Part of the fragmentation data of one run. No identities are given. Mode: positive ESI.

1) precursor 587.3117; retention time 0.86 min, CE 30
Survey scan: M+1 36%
idx	m/z	intensité
1	173.107	999

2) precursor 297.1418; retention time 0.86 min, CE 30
idx	m/z	intensité
1	56.050	470
2	109.100	628
3	123.081	512
4	133.065	999
5	133.101	684

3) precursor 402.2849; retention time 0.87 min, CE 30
idx	m/z	intensité
1	88.112	679
2	123.117	337
3	146.117	999
4	396.182	194
5	402.288	713

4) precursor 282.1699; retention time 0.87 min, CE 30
idx	m/z	intensité
1	104.992	866
2	120.045	446
3	135.081	425
4	136.084	999
5	264.196	365

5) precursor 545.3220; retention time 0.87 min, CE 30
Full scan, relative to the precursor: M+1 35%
idx	m/z	intensité
1	85.664	51
2	94.349	45
3	96.428	46
4	115.502	47
5	119.085	57
6	131.118	999
7	452.827	48

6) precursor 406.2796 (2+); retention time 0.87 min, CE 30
idx	m/z	intensité
1	98.726	82
2	102.083	128
3	102.091	999
4	113.095	84
5	120.526	74
6	123.117	322
7	146.118	267
8	153.838	78
9	202.107	76
10	256.190	91
11	356.740	130
12	357.248	112
13	629.403	519
14	630.400	190
15	636.471	94

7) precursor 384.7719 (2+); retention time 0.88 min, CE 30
idx	m/z	intensité
1	102.091	999
2	123.117	181
3	128.107	42
4	202.107	76
5	234.178	70
6	284.185	74
7	384.772	660
8	585.374	491
9	586.378	149

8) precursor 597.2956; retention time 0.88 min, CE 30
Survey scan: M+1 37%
idx	m/z	intensité
1	183.092	999
2	183.112	43

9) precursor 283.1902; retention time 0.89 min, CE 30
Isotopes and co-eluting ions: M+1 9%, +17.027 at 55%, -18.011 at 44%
idx	m/z	intensité
1	86.998	493
2	109.101	999
3	111.080	579
4	135.082	377
5	137.096	421
6	151.112	779
7	265.178	456
8	265.215	409

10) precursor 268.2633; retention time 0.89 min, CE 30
idx	m/z	intensité
1	89.060	406
2	101.096	218
3	101.117	121
4	123.080	111
5	123.160	102
6	126.092	141
7	133.086	175
8	145.122	134
9	195.123	120
10	250.220	149
11	251.186	191
12	268.264	999

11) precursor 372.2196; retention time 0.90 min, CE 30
idx	m/z	intensité
1	88.112	753
2	102.091	999
3	123.117	995
4	135.967	278
5	159.064	258
6	193.138	599
7	202.110	266
8	216.123	839
9	346.148	545
10	347.151	271

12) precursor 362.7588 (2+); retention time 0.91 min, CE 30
idx	m/z	intensité
1	85.786	98
2	99.044	250
3	100.795	124
4	102.091	618
5	109.064	125
6	111.080	150
7	113.060	213
8	123.081	160
9	123.117	263
10	202.108	259
11	240.263	122
12	312.716	350
13	313.215	127
14	355.780	114
15	362.759	999
16	371.937	113
17	541.348	275

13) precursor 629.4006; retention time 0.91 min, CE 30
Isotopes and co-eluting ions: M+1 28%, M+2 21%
idx	m/z	intensité
1	68.959	140
2	102.091	304
3	183.976	117
4	184.169	474
5	214.180	310
6	215.184	123
7	246.134	487
8	328.211	296
9	385.265	162
10	434.727	137
11	629.400	999

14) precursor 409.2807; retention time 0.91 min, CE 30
idx	m/z	intensité
1	56.963	69
2	72.890	69
3	84.026	73
4	88.095	60
5	196.072	438
6	252.135	332
7	253.130	144
8	266.827	89
9	269.160	143
10	309.193	632
11	346.006	67
12	383.308	69
13	409.281	999

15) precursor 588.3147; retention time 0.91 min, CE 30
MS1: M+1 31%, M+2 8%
idx	m/z	intensité
1	173.107	999
2	174.111	390

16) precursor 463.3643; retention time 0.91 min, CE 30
idx	m/z	intensité
1	88.112	999
2	119.085	228
3	120.089	174
4	160.994	47

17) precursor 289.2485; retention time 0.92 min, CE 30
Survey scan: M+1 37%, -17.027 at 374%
idx	m/z	intensité
1	169.086	412
2	195.184	333
3	213.197	704
4	253.229	341
5	289.251	999

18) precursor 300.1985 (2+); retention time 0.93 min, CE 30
idx	m/z	intensité
1	81.070	65
2	102.091	723
3	123.117	551
4	124.120	50
5	159.065	159
6	176.091	65
7	193.138	999
8	193.640	228
9	202.107	171
10	206.146	55
11	216.123	606
12	217.125	51
13	234.177	84
14	300.198	697
15	302.196	435
16	303.198	57
17	324.215	46
18	345.237	75
19	416.228	262
20	417.228	61
21	424.304	58
22	538.336	52

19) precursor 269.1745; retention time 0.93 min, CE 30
idx	m/z	intensité
1	62.917	441
2	69.070	692
3	83.050	559
4	95.086	815
5	109.101	990
6	111.080	999
7	121.101	687
8	123.080	687
9	125.097	575
10	135.117	909
11	137.096	547
12	139.112	979
13	165.091	827
14	183.102	784
15	263.922	550
16	269.178	774

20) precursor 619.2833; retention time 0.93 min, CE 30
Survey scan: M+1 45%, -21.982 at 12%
idx	m/z	intensité
1	164.040	111
2	205.079	999

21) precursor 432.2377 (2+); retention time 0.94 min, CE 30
idx	m/z	intensité
1	102.091	382
2	119.085	999
3	120.089	612
4	121.091	120
5	123.117	211
6	129.055	76
7	135.080	336
8	136.083	233
9	137.087	75
10	202.107	344
11	234.179	76
12	284.185	80
13	334.727	325
14	335.228	141
15	376.260	108
16	417.218	54
17	434.780	358
18	435.206	49
19	435.283	209
20	485.290	132
21	585.376	143
22	685.394	108

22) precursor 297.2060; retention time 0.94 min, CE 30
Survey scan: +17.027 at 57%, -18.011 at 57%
idx	m/z	intensité
1	109.101	245
2	111.080	211
3	121.102	183
4	123.116	277
5	133.064	348
6	183.141	169
7	279.197	201
8	293.711	173
9	297.204	999

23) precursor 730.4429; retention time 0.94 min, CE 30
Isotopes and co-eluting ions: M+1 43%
idx	m/z	intensité
1	184.073	322
2	184.169	999
3	266.052	50
4	316.238	603
5	352.421	46
6	710.849	42

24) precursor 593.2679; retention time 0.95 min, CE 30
idx	m/z	intensité
1	72.884	377
2	89.081	411
3	102.920	374
4	179.064	999

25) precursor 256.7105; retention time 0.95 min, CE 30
idx	m/z	intensité
1	69.070	806
2	83.085	402
3	95.085	427
4	100.112	828
5	102.091	706
6	109.101	999
7	111.044	412
8	111.080	413
9	113.096	619
10	121.101	383
11	123.117	964
12	135.117	587
13	137.133	585
14	149.132	364
15	153.128	464
16	167.143	374
17	171.101	391
18	171.138	624
19	194.191	565
20	206.165	589
21	238.215	632
22	239.212	406

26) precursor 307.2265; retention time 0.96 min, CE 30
idx	m/z	intensité
1	57.910	440
2	109.101	574
3	121.102	554
4	149.023	487
5	198.114	451
6	307.228	999

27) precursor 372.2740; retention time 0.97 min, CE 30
idx	m/z	intensité
1	57.985	314
2	63.007	289
3	88.112	999
4	123.118	468
5	216.123	286
6	272.799	300
7	347.159	313
8	372.270	659

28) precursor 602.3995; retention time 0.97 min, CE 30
idx	m/z	intensité
1	89.053	73
2	97.065	80
3	102.091	269
4	103.095	90
5	184.169	180
6	185.173	172
7	189.050	127
8	216.123	255
9	217.126	141
10	218.128	164
11	299.207	90
12	387.279	125
13	501.314	101
14	502.319	94
15	602.399	999

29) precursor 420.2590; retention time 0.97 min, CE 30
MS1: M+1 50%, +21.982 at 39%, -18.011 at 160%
idx	m/z	intensité
1	120.144	337
2	159.209	296
3	376.259	999

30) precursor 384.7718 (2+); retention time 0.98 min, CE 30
idx	m/z	intensité
1	88.112	31
2	102.091	490
3	123.117	152
4	128.107	28
5	184.133	30
6	184.170	61
7	193.138	72
8	202.108	68
9	234.177	172
10	234.679	39
11	284.186	62
12	284.683	116
13	285.185	41
14	302.196	42
15	314.713	68
16	334.727	466
17	335.229	136
18	384.772	999
19	485.286	79
20	585.373	281
21	586.379	72
22	628.417	34

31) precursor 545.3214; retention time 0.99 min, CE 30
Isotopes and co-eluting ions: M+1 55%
idx	m/z	intensité
1	131.118	999

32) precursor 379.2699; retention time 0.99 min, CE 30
idx	m/z	intensité
1	134.016	93
2	184.950	104
3	266.856	109
4	304.365	110
5	379.272	999

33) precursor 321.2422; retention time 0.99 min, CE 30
idx	m/z	intensité
1	140.914	459
2	149.133	490
3	158.934	478
4	233.847	538
5	321.245	999

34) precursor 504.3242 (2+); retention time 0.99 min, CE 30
idx	m/z	intensité
1	113.059	154
2	119.085	240
3	123.117	782
4	128.482	156
5	140.144	679
6	170.511	140
7	175.864	175
8	202.106	733
9	226.808	166
10	284.185	353
11	334.729	999
12	335.228	360
13	341.246	701
14	353.753	248
15	375.769	214
16	485.283	323
17	585.378	626
18	586.388	147
19	824.528	781
20	825.536	355

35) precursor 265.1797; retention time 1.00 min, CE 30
idx	m/z	intensité
1	83.085	371
2	101.034	328
3	109.101	410
4	183.113	999
5	210.086	337

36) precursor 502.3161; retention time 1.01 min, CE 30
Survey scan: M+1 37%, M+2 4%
idx	m/z	intensité
1	88.112	999

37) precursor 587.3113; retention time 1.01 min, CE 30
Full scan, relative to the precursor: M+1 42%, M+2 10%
idx	m/z	intensité
1	173.107	999

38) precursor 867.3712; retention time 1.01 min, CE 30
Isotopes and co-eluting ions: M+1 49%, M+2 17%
idx	m/z	intensité
1	162.201	47
2	184.074	187
3	219.163	45
4	437.194	111
5	453.168	999
6	453.248	50
7	454.169	73
8	591.292	58
9	666.760	46
10	721.476	47

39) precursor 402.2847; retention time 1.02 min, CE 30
idx	m/z	intensité
1	59.060	617
2	88.112	999
3	102.128	697
4	121.091	500
5	123.116	519
6	192.830	563

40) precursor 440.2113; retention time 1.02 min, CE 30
idx	m/z	intensité
1	88.112	73
2	109.101	47
3	176.091	47
4	320.843	33
5	440.211	999

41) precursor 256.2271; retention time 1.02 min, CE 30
idx	m/z	intensité
1	73.076	547
2	83.085	486
3	100.112	703
4	109.101	746
5	111.044	736
6	111.080	529
7	123.117	791
8	128.116	461
9	149.133	848
10	171.136	366
11	238.182	999
12	246.288	436
13	256.229	826

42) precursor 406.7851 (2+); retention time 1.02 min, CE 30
idx	m/z	intensité
1	88.112	599
2	89.220	376
3	102.091	814
4	376.261	495
5	406.787	999
6	555.434	361

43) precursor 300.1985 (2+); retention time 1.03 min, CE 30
idx	m/z	intensité
1	85.064	210
2	102.091	134
3	113.096	102
4	123.117	544
5	143.094	730
6	159.066	225
7	165.108	128
8	183.138	117
9	184.133	180
10	193.138	999
11	193.640	174
12	202.106	385
13	216.123	759
14	230.139	100
15	234.177	141
16	245.150	136
17	250.154	859
18	250.655	167
19	300.199	535
20	302.197	178
21	345.239	103
22	459.270	327

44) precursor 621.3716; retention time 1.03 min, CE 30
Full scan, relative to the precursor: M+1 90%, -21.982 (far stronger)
idx	m/z	intensité
1	166.159	71
2	184.148	46
3	184.169	999
4	205.078	40
5	298.201	175
6	467.349	209
7	621.372	310

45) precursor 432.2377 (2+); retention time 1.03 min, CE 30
idx	m/z	intensité
1	102.092	52
2	119.085	999
3	120.089	580
4	121.092	143
5	135.080	338
6	136.084	275
7	137.086	109
8	147.065	50
9	202.108	54
10	334.727	120
11	335.229	48
12	376.259	328
13	417.218	52
14	434.778	101
15	435.197	74

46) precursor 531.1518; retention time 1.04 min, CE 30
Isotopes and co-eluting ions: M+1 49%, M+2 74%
idx	m/z	intensité
1	116.107	495
2	116.143	300
3	118.122	299
4	119.085	591
5	209.011	893
6	263.007	631
7	277.037	448
8	357.933	274
9	397.075	336
10	411.109	379
11	441.125	350
12	469.115	999
13	471.133	967

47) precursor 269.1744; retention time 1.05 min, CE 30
idx	m/z	intensité
1	69.070	685
2	70.064	418
3	109.101	840
4	111.081	488
5	123.116	492
6	135.118	492
7	137.133	999
8	139.112	548
9	169.123	477
10	191.179	526
11	251.201	951

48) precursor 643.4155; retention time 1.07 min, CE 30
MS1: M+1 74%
idx	m/z	intensité
1	166.161	124
2	216.123	529
3	228.195	292
4	298.201	400
5	342.768	105
6	444.352	109
7	499.301	369
8	643.421	999

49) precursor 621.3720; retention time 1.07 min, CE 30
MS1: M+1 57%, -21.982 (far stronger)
idx	m/z	intensité
1	76.951	284
2	184.169	999

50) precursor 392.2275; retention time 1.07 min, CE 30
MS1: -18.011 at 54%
idx	m/z	intensité
1	149.024	45
2	376.259	999

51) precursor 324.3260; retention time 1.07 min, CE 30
idx	m/z	intensité
1	70.970	54
2	95.085	66
3	230.211	67
4	324.326	999

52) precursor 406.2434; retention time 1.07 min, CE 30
idx	m/z	intensité
1	55.749	694
2	70.743	736
3	73.035	739
4	84.765	694
5	85.359	719
6	88.112	999
7	102.091	781
8	124.183	815
9	299.638	703

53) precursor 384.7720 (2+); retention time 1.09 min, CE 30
idx	m/z	intensité
1	88.112	196
2	102.092	391
3	109.065	87
4	120.169	69
5	123.117	193
6	164.170	78
7	202.108	102
8	215.914	63
9	234.178	149
10	264.408	68
11	284.685	142
12	285.183	83
13	334.727	652
14	335.230	190
15	384.773	999
16	585.372	163
17	628.419	84

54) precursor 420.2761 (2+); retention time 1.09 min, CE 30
idx	m/z	intensité
1	102.091	70
2	123.116	446
3	135.931	66
4	140.143	129
5	176.091	69
6	202.107	325
7	212.165	223
8	216.123	602
9	217.126	86
10	284.186	80
11	312.715	702
12	313.217	315
13	315.763	69
14	341.245	163
15	376.259	999
16	377.261	107
17	420.277	275
18	485.280	83
19	541.350	310
20	542.353	95
21	546.921	65
22	699.410	80

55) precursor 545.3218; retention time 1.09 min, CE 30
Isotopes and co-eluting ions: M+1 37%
idx	m/z	intensité
1	131.118	999

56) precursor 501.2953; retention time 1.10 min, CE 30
idx	m/z	intensité
1	87.091	228
2	88.112	999

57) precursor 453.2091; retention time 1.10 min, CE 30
idx	m/z	intensité
1	59.899	204
2	283.113	958
3	298.199	293
4	299.202	999
5	381.188	283

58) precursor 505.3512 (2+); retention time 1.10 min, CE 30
idx	m/z	intensité
1	119.085	154
2	123.117	424
3	140.144	291
4	284.185	153
5	284.685	156
6	335.230	487
7	341.243	203
8	354.258	506
9	376.267	157
10	454.804	242
11	455.312	151
12	505.353	999
13	586.383	204
14	613.474	132
15	652.684	149
16	825.529	334

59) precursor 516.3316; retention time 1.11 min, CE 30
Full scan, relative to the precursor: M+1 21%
idx	m/z	intensité
1	102.128	999

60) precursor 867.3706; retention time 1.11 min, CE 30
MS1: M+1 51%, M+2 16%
idx	m/z	intensité
1	184.074	82
2	437.193	242
3	453.167	999
4	454.174	69

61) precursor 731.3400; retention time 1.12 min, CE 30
idx	m/z	intensité
1	86.877	59
2	111.945	52
3	184.074	188
4	186.167	69
5	302.351	59
6	409.807	56
7	437.194	999
8	438.201	71
9	616.048	59

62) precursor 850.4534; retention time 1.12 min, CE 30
idx	m/z	intensité
1	437.193	999

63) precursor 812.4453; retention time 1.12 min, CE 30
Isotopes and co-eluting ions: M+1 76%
idx	m/z	intensité
1	184.073	65
2	398.241	999

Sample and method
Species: Caenorhabditis elegans
Acquired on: Thermo Orbitrap ID-X Tribrid
Study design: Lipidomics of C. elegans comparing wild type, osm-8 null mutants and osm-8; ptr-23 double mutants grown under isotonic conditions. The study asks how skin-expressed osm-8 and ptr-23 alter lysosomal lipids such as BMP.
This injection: method: positive mode lipidomics, C18; genotype: osm-8(dr170) mutant; time: day 1 adult; medium: NGM plates with OP50, 51 mM NaCl; material: whole worms (day 1 adults)
Dataset: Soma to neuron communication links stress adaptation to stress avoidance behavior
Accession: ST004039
